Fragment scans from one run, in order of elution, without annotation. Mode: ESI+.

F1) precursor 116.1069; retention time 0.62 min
116.1063 100
80.9458 13
74.9292 5

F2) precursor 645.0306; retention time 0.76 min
645.0332 100
641.5065 61
618.7778 41
585.1337 43
564.1351 53
559.3001 92
524.8830 43
520.7956 41
468.8570 63
449.0175 37
432.9904 53
426.8563 49
424.8012 47
382.9050 45
367.2695 61
331.9677 94
308.0022 39
294.8394 49

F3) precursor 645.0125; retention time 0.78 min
645.0067 49
643.0266 57
628.2235 78
615.8144 59
582.9665 78
575.0809 54
571.7274 76
551.8483 54
519.8508 51
492.8866 65
447.7196 62
377.2637 49
368.9911 86
353.0473 49
317.9151 54
314.9185 95
300.7364 100
296.9234 51

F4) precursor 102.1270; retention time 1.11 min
102.1268 100
90.9462 7
88.0253 10
85.0254 7

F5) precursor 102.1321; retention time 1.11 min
97.0312 100
84.9574 71

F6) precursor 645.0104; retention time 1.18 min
645.0133 100
606.4457 56
601.7611 29
586.1584 31
583.9163 31
569.8716 32
549.4016 56
542.0468 31
534.2488 48
515.1249 26
500.7276 29

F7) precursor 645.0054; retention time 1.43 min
645.0045 100
633.0884 16
605.8904 17
598.7330 22
597.3505 36
586.7249 12
579.9740 15
509.9693 12
502.8083 28
483.8551 18
479.1954 10
461.4354 20
427.9425 12
414.8495 14
398.8743 10
364.8743 12
293.1712 16
194.9335 18

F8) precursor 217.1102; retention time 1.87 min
210.9821 62
183.0195 100
178.9434 49
138.9646 81
102.1264 66
100.9914 64
82.9414 36

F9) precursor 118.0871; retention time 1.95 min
118.0864 100
96.9945 8

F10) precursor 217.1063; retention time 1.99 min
217.1045 100
199.1499 11
198.9831 10
198.0739 8
192.9890 11
179.1435 7
174.1904 6
168.9822 8
159.9678 8
155.0766 15
146.0449 6
109.1018 9

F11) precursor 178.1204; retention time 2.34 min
178.1232 100
176.0435 11
161.9464 8
131.9989 6
130.9998 5
119.0477 9
117.0725 11
115.0531 9
91.0568 12

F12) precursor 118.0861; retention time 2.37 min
118.0859 100
76.0733 2

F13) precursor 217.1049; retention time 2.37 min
217.1036 100
194.9445 6
192.9458 4
191.0824 8
191.0298 9
176.9283 8
169.0685 8
123.0808 9
93.0688 4

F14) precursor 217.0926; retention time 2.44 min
210.9766 83
166.9404 80
146.9969 100
115.0554 90

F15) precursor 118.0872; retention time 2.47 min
118.1107 6
118.0847 100
117.1134 5
117.0693 15

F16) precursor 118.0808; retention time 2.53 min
118.0857 100
117.6627 5
117.1480 12
117.0697 34

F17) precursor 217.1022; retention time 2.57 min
217.1041 100
198.9946 5
192.9617 7
182.1240 7
171.0292 8
163.1083 5
139.0155 9
119.9621 11
116.9949 10
98.9603 7
91.0529 8

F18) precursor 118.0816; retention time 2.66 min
116.0615 100
115.0547 96
76.9258 42

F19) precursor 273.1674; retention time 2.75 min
273.1690 100
271.2870 6
266.9810 6
254.0070 5
248.9289 5
247.0172 6
214.7658 6
211.9965 6
176.9349 5
148.9773 6
144.0628 8
112.0375 7

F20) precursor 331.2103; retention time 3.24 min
331.2097 100
329.2354 8
317.9561 13
311.0753 14
308.2322 11
307.2111 8
299.0490 10
281.0005 13
251.1786 7
234.1011 9
203.0259 9
183.0063 8
171.0175 8
143.0919 13
121.0855 9
117.0734 13
115.0404 14
82.9427 9

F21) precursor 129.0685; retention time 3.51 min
129.0695 100
125.0023 4
82.0624 8

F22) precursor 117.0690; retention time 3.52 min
117.0687 100
75.0615 7

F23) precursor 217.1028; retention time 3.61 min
217.1047 100
201.9855 12
200.0765 8
173.0112 7
167.0513 11
167.0206 5
155.0733 7
152.9892 10
95.0877 9

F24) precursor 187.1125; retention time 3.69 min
181.9847 8
181.1254 42
169.0860 11
165.1116 7
163.1156 100
159.1220 17
155.0572 9
145.1068 48
127.0937 44
126.0052 9
121.0661 13
119.0607 8
114.9712 5
101.9853 8
75.0269 21

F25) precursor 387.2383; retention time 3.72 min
387.2362 100
369.2715 40
368.2784 21
366.8781 17
345.0468 16
311.1028 16
302.9236 15
284.9267 14
271.0848 17
260.1106 22
246.9024 14
216.9945 18
211.0214 14
154.9895 23
131.0838 17
121.1029 18
119.0865 19
108.9642 18

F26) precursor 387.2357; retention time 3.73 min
387.2354 100
372.1844 10
368.2689 9
315.1288 8
311.1902 9
309.0990 9
294.7121 10
237.1232 10
212.1010 8
198.0588 8
193.9534 10
185.0106 10
180.9693 10
176.9906 10
174.9492 9
166.9744 8
129.0713 10
93.0711 9

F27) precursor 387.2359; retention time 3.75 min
387.2363 100
385.2811 7
385.2259 15
385.0393 7
371.1693 7
369.2073 6
332.9171 6
312.9173 9
309.0824 8
299.0389 6
232.9571 7
212.9911 8
177.0950 6
176.8932 6
176.1157 8
161.1007 11
95.0887 10
79.0542 5

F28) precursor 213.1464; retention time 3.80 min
213.1454 100
206.9783 6
200.0949 7
195.1245 58
195.0139 4
167.0585 7
165.9822 4
162.0098 5
158.0526 6
143.0467 7
125.9867 4
89.0624 7
84.9599 5

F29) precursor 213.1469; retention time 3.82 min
213.1456 100
200.1061 15
195.1222 19
194.1244 6
183.1321 4
180.0162 4
173.8974 4
170.9501 5
152.9736 7
150.0575 5
143.9999 6
133.0878 9
131.9247 3
122.9891 6
107.0709 7
90.9021 4
90.0635 7

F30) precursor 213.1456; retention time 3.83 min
213.1457 100
199.0849 3
195.1277 5
188.9265 5
178.1182 3
170.9463 4
170.9127 5
167.0428 6
165.1310 3
152.9464 3
149.0491 7
146.9962 3
123.0763 4
111.0433 7
89.0600 5
88.9526 4
84.9599 4
82.9467 14

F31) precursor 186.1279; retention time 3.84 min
186.1318 9
182.1278 6
181.1250 48
181.0470 11
172.1378 6
163.1149 100
145.1076 25
135.0599 7
127.0878 15
107.9528 8
97.0948 5
93.0380 10
84.9570 8
75.0242 15

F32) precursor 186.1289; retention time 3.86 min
181.1282 38
164.1166 15
163.1145 100
162.0038 4
145.1055 17
142.0671 7
131.0842 6
128.0960 6
128.0558 5
127.0955 6
121.0587 6
99.0687 9
95.0183 8
93.0409 10
84.9599 5
82.0717 7
79.0209 27
75.0265 8

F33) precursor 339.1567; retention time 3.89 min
339.1539 100
337.1848 10
309.2229 5
289.2117 5
285.2792 8
285.0760 8
282.2720 9
272.7093 8
241.0087 7
236.9739 10
191.9719 10
185.1257 7
178.9551 8
172.0729 7
171.1385 5
161.0826 7
145.1005 8
87.0452 8

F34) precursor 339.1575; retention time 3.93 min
339.1545 100
337.1458 8
337.1036 11
323.1671 8
320.9491 9
311.1041 8
309.1775 8
307.1389 15
293.9014 9
275.1543 7
272.1140 7
262.9891 7
239.9361 10
209.1172 12
181.1343 8
175.1571 7
157.0840 7
103.0429 6

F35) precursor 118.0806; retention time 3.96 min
115.0480 100

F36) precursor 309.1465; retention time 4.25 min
309.1484 100
307.1872 6
271.1103 6
265.1656 5
265.0844 9
262.8972 8
258.0931 6
249.0878 7
213.0892 6
202.0719 5
163.0754 10
151.0968 7
147.0217 6
140.9588 7
129.0722 9
123.0793 7
109.0644 9
84.9569 9

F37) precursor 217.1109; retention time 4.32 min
213.0566 51
201.1536 62
198.1479 64
194.9433 43
193.9785 47
178.0360 64
176.0509 64
174.9525 60
136.9990 100

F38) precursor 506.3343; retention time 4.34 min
506.3379 100
483.0138 12
472.2683 13
457.9248 10
447.2167 10
424.9244 9
402.8632 9
372.9171 13
332.1889 10
320.8707 10
268.9646 12
263.0775 9
247.0943 9
205.1996 20
180.0219 15
161.0908 9
119.0869 9
85.1009 11

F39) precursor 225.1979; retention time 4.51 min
225.1964 100
186.0818 6
144.1256 4
143.1171 14
136.9592 7
123.1146 5
117.0694 7
100.1145 14
97.0660 9

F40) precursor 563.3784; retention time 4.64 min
563.3795 100
560.0225 7
529.3168 10
514.9916 9
471.2544 7
428.9092 12
401.1964 8
337.0079 6
321.1530 9
310.9129 8
309.2267 7
298.8676 10
290.0261 7
274.8397 11
217.1034 8
192.9868 8
121.0258 8
120.0810 7

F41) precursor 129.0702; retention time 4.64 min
129.0693 100
113.9597 4
86.0606 9
85.0401 8

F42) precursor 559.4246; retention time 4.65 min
559.4283 58
543.1027 18
542.4179 40
542.3429 11
541.3995 81
440.9876 11
409.9912 11
407.3124 13
367.2678 11
310.2294 10
291.2218 26
238.9871 12
233.1798 18
186.1239 12
181.2131 12
175.1313 40
117.0914 100
102.1291 10

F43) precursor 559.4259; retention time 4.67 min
559.4243 36
543.4036 8
542.3967 30
541.3952 100
523.3943 7
425.3067 13
349.2582 14
292.2143 8
246.9817 8
234.1704 11
233.1767 46
203.0193 12
176.1349 11
175.1319 46
171.1458 10
118.0925 7
117.0907 73
99.0872 8

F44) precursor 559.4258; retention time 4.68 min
542.4032 14
541.3931 100
541.3336 10
505.3341 5
487.4874 7
478.9885 5
407.2949 7
367.2753 8
349.2536 24
339.1516 5
309.2426 5
291.2112 15
234.1772 14
233.1725 28
176.1380 5
175.1330 43
118.0944 6
117.0919 85

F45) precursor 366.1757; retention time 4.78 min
366.1724 100
347.1402 25
345.1946 23
336.9509 25
319.1158 18
319.0609 25
310.9924 24
280.1651 18
267.0965 26
259.8540 20
237.0633 16
179.0258 24
109.0636 27
83.0460 34

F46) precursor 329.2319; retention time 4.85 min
329.2270 100
327.1967 4
327.0763 4
310.3120 4
307.3814 7
305.9538 3
302.0800 4
298.2400 5
297.1263 6
290.1208 3
275.1417 5
251.0411 5
244.1168 4
196.8843 3
176.0848 5
161.0222 6
133.0663 4
80.9474 6

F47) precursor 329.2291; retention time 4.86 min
329.2311 100
311.1817 6
309.2110 6
307.0498 5
295.2437 7
288.9448 4
267.2341 5
252.9913 7
245.1427 5
220.9368 5
216.0985 5
195.0484 7
178.1182 6
174.9916 18
133.0859 5
127.1102 6
123.1125 4
98.9855 20

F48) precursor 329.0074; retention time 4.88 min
327.1778 11
327.1583 8
327.0009 9
305.1530 10
293.1815 11
285.2177 9
252.9991 12
248.9208 8
226.1557 8
195.0365 8
192.9992 8
176.9913 20
174.9931 39
165.1270 9
151.1384 11
100.9827 10
98.9838 100
79.0556 11

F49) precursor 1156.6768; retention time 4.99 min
1156.6761 100
1138.6864 10
946.5410 17
945.5142 16
858.5223 10
714.4271 10
601.3486 16
488.2790 12
443.2523 21
440.2463 10
425.2361 24
356.2203 15
339.1681 9
338.2088 9
310.2201 15
299.1896 11
212.1652 34
175.0750 10

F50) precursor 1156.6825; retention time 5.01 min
1156.6819 100
1138.6940 17
946.5475 24
945.5219 46
801.4642 16
669.4064 17
601.3661 16
538.3134 33
458.2554 23
443.2441 18
415.2556 16
356.2185 27
338.2125 24
300.2015 16
240.1390 18
212.1643 17
204.0992 21
184.1685 17

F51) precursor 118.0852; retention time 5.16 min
118.0844 100
76.0807 6
76.0680 8

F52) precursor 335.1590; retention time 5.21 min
335.1588 100
317.0822 7
288.0824 6
269.9400 10
255.1163 8
246.1071 8
245.1340 4
223.1491 5
210.1723 8
153.0985 6
151.0950 6
138.1371 5
135.1170 7
133.0859 8
119.0832 8
117.9955 7
115.0538 5
81.0719 8

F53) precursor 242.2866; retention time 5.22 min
242.2864 100
234.9408 8
224.1160 6
214.9967 7
205.0121 8
201.0073 7
187.0441 5
149.1281 6
119.0849 8

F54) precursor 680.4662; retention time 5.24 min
680.4641 100
677.5422 6
677.4366 6
672.0017 6
616.7895 6
532.9419 6
522.8539 7
453.8659 6
427.0270 9
409.3088 9
384.2671 7
272.0590 6
227.1050 9
221.1340 7
215.9901 7
193.0505 11
99.9772 8
85.0244 7

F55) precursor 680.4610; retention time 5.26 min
680.4642 100
664.6442 3
635.3667 3
632.8106 3
616.3792 3
563.2764 3
531.3312 3
504.1177 4
386.1708 3
349.1735 3
339.0234 3
256.7549 3
229.8948 3
226.9451 4
183.0325 3
176.1367 3
175.1217 3
117.0895 5

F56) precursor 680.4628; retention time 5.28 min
680.4661 100
677.3889 2
676.8162 2
651.5466 2
616.4577 2
593.0314 2
584.0678 2
552.0034 2
539.0770 2
463.0044 3
452.9746 2
359.0272 2
355.0587 2
340.9632 2
233.1734 4
221.0786 2
213.1185 3
160.1066 2

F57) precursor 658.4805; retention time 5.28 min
606.6570 14
534.7366 12
484.3590 8
349.2557 12
309.2265 12
291.2125 13
290.9940 8
255.0076 8
234.1894 10
233.1734 49
231.1433 9
176.1346 9
176.1075 8
175.1327 63
119.0678 10
118.0893 24
117.0915 100
101.0979 9

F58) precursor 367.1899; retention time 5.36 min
367.1896 100
365.2606 5
365.1779 7
350.0648 5
292.2025 5
291.1386 5
265.0740 8
264.8856 5
215.1753 6
202.9521 5
197.0793 6
173.0645 6
157.1179 7
151.1093 5
148.0732 7
118.1197 6
111.1170 6

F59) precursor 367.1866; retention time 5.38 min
367.1880 100
345.2318 4
336.9345 8
327.2686 7
289.1177 4
289.0538 5
249.2532 4
233.0097 5
223.1315 6
215.0580 5
170.0012 5
157.0827 6
156.0882 5
145.0585 4
101.0970 5

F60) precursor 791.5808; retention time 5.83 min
773.5681 29
733.0325 10
724.3483 9
715.0320 9
708.0679 8
627.0583 7
355.6900 8
344.0213 8
292.2251 8
291.2186 8
176.1385 8
175.1306 23
135.1042 7
117.0909 100
115.0734 13
109.0914 8
99.0787 13
89.0583 7

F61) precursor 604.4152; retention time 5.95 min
602.1260 43
602.0266 53
601.1609 39
600.3429 31
563.9341 33
562.3671 100
561.3754 35
554.3012 35
527.3611 43
476.9091 69
437.2173 61
331.2051 55
315.1977 67
305.9102 61

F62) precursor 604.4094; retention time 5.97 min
604.4022 100
595.4550 84
579.0189 38
559.0085 37
543.9241 47
471.8921 47
468.0175 44
394.3716 34
379.7379 51
360.9121 37
341.3018 44
311.2523 35
299.0279 46
243.2909 41
230.1024 49
181.0834 34
164.0683 34
80.9464 43

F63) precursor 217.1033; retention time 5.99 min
217.1030 100
195.1357 8
181.1203 7
174.1844 9
156.9645 8

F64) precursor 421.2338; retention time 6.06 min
421.2375 100
419.1430 5
419.0260 7
409.7464 8
384.9751 5
321.1540 18
293.2131 10
281.1145 8
266.9700 6
222.0546 9
210.9583 10
203.0453 8
178.0768 5
154.0199 10
146.9799 16
142.9495 8
135.0815 9
96.0892 8

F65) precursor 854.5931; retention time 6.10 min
854.5906 100
852.4257 9
850.6495 6
817.0551 6
811.0201 5
791.9016 6
788.0608 5
564.0863 5
516.0327 7
440.1406 10
434.3527 7
421.2304 19
420.8152 5
389.0246 5
222.0318 11
216.9173 6
215.0473 10
115.0794 9

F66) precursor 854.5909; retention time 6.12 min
854.5927 100
851.6538 8
850.6606 9
802.3331 8
719.0396 11
693.6897 9
599.2927 10
562.3557 9
502.2197 8
486.0030 9
388.2856 14
336.3447 12
315.0472 10
270.8652 8
245.9379 8
199.1579 11
155.0108 8
95.0450 10

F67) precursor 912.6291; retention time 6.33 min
912.6325 100
908.6932 22
836.8659 11
698.9918 11
628.0691 13
579.0781 13
559.1848 17
532.9823 11
386.1976 11
379.2503 19
298.1604 10
253.1615 11
247.2036 12
215.0928 11
169.0712 13
133.0674 14
109.1058 16
100.9487 14

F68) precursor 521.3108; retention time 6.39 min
521.3057 100
519.3081 4
483.2774 4
483.2278 4
467.3322 9
437.2204 4
311.0757 5
305.0597 7
286.9359 6
283.2137 4
249.2634 5
221.1272 4
184.0759 14
145.1004 4
142.9420 4
127.1063 4
125.0007 4
104.1062 12

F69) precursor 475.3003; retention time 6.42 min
475.3004 63
473.3273 11
472.3299 13
431.4202 12
420.2440 21
419.2296 75
364.1607 9
363.1672 38
363.0753 10
362.9672 15
329.1598 25
307.1093 100
302.9306 14
251.0473 51
189.0676 13
136.1214 17
120.0910 14
109.0671 16

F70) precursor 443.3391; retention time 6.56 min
443.3362 100
441.2816 11
375.1667 5
371.2457 7
371.1564 10
363.0945 8
359.8121 6
351.0864 5
325.2380 5
270.9172 6
118.9932 7
97.0969 5
81.0690 10

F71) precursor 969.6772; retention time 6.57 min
969.6793 100
966.6993 19
965.7301 35
910.3884 7
850.9438 10
723.9103 9
721.0153 8
641.5254 7
547.1552 8
535.3580 9
482.0120 7
475.2438 11
355.2560 9
345.1908 8
243.1447 8
210.0850 8
175.1296 12
115.0746 7

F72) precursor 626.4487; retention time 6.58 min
626.4455 5
624.0303 34
623.0323 100
622.0341 7
559.0145 7
541.0091 13
478.0020 5
415.9778 6
394.9767 4
393.9737 7
331.9507 5
309.9495 4
289.9425 4
251.9089 5
247.9307 11
245.9374 10
190.9752 4
99.0767 6

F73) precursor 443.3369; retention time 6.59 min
443.3372 100
441.3268 6
441.2813 7
441.2184 8
425.3140 9
423.3304 9
401.9364 11
381.1902 8
357.1490 10
224.9918 9
199.1513 9
163.0758 10
139.1463 7
137.0980 7
119.0864 8
80.9475 18
78.0147 6

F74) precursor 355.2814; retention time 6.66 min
353.2664 16
349.3154 32
336.8573 19
333.3140 15
332.3106 57
332.2845 25
331.3015 100
313.2944 68
271.2070 25
255.1347 15
255.0636 31
223.1275 16
184.1555 20
161.0955 24
131.0912 27
89.0583 18
85.0431 28
75.0258 21

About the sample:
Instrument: maXis
Study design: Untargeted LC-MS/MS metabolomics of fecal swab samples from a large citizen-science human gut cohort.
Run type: blank
Project: AmericanGut3K dataset
MassIVE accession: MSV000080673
